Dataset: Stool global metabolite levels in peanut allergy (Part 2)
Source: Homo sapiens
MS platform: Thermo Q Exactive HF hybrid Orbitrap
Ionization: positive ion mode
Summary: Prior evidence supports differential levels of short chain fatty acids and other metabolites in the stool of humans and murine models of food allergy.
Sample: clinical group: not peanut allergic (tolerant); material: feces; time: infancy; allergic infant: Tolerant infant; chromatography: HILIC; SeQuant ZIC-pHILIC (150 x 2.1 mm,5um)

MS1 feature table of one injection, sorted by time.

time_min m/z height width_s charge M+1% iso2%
9.74 280.0865 2.1e5 9 - - -
9.74 260.0519 1.8e5 18 - - -
9.74 88.0762 1.7e5 21 - - -
9.74 236.1849 1.7e5 10 - - -
9.74 177.0877 1.7e5 8 - - -
9.74 146.9807 1.5e5 7 - - -
9.74 103.1236 1.2e5 14 - - -
9.74 213.1223 1.1e5 8 - - -
9.74 236.1143 1.1e5 10 - - -
9.74 247.1302 1.1e5 13 - - -
9.76 144.0660 7.6e5 10 - - -
9.76 114.0920 7.1e5 13 - - -
9.76 230.1571 4.8e5 18 - - -
9.76 173.0927 4.2e5 12 - - -
9.76 112.0763 2.5e5 14 - - -
9.76 189.0763 2.2e5 8 - - -
9.76 260.1958 1.9e5 10 - - -
9.76 161.0925 1.4e5 7 - - -
9.76 496.2385 1.1e5 9 - - -
9.76 245.1120 1.0e5 9 - - -
9.79 190.1441 9.0e5 14 1 12 -
9.79 135.1020 6.4e5 31 - - -
9.79 168.0660 4.3e5 12 - - -
9.79 171.1130 3.1e5 9 - - -
9.79 96.0452 2.9e5 11 - - -
9.79 155.0110 2.7e5 9 - - -
9.79 178.1081 2.4e5 13 - - -
9.79 280.0837 2.2e5 10 - - -
9.79 303.1566 1.9e5 8 - - -
9.79 180.0696 1.8e5 8 - - -
9.79 260.0542 1.8e5 14 - - -
9.79 285.1072 1.7e5 11 - - -
9.79 171.1498 1.4e5 10 - - -
9.79 329.1805 1.2e5 12 - - -
9.79 318.1647 1.2e5 18 - - -
9.81 150.0588 3.4e5 29 - - -
9.81 152.1287 2.4e5 10 - - -
9.81 149.0559 2.0e5 8 - - -
9.81 152.0708 1.7e5 12 - - -
9.81 240.1088 1.2e5 11 - - -
9.85 245.0815 3.9e5 23 - - -
9.85 260.1981 1.6e5 23 - - -
9.85 189.1715 1.3e5 12 - - -
9.87 466.1707 4.1e5 14 - - -
9.87 199.0831 2.1e5 11 - - -
9.87 344.0900 2.0e5 11 - - -
9.87 455.1651 1.8e5 18 - - -
9.90 146.0532 8.2e5 11 - - -
9.90 145.7003 7.8e5 16 - - -
9.90 146.5056 5.3e5 21 - - -
9.90 152.1280 3.3e5 20 - - -
9.90 86.0971 3.2e5 7 - - -
9.90 146.1651 2.6e5 8 - - -
9.90 77.7730 1.1e5 11 - - -
9.90 77.8080 1.1e5 23 - - -
9.92 146.1822 8.4e5 21 - - -
9.92 146.5372 7.7e5 16 - - -
9.92 146.1438 4.0e5 14 - - -
9.92 174.1686 2.6e5 13 - - -
9.96 162.0765 4.8e5 19 - - -
9.96 406.1344 4.6e5 19 1 28 -
9.96 145.8753 2.9e5 19 - - -
9.96 145.8268 2.4e5 22 - - -
9.96 121.7776 1.2e5 12 - - -
9.98 147.1526 6.9e5 14 - - -
9.98 203.1034 4.1e5 23 - - -
9.98 176.1287 3.0e5 23 - - -
9.98 384.1514 2.6e5 8 - - -
9.98 291.2261 1.9e5 9 - - -
9.98 107.8691 1.4e5 13 - - -
9.98 97.9921 1.2e5 32 - - -
10.00 145.7313 6.4e5 11 - - -
10.00 176.0915 3.7e5 14 - - -
10.00 291.2291 3.4e5 7 - - -
10.00 146.4093 2.5e5 9 - - -
10.00 77.9368 1.2e5 14 - - -
10.00 354.2838 1.1e5 26 - - -
10.00 409.1236 1.1e5 11 - - -
10.02 139.0184 5.2e5 28 - - -
10.02 174.0767 4.9e5 14 - - -
10.02 114.0919 3.1e5 8 - - -
10.02 86.3569 2.0e5 11 - - -
10.02 77.9354 1.8e5 6 - - -
10.05 406.1301 6.6e5 18 1 20 -
10.05 149.0270 3.8e5 11 - - -
10.05 107.8727 1.6e5 13 - - -
10.05 77.7518 1.2e5 13 - - -
10.05 77.7973 1.2e5 8 - - -
10.05 107.8744 1.1e5 9 - - -
10.08 197.0903 9.0e5 11 - - -
10.08 188.0357 8.6e5 9 - - -
10.08 145.7314 5.8e5 10 - - -
10.08 70.0660 3.9e5 5 - - -
10.08 203.1016 3.5e5 8 - - -
10.08 146.1602 3.1e5 6 - - -
10.08 172.0673 2.6e5 10 - - -
10.08 231.1460 2.4e5 8 - - -
10.08 128.0709 1.9e5 19 - - -
10.11 214.0832 4.4e5 14 - - -
10.11 162.0767 4.2e5 13 - - -
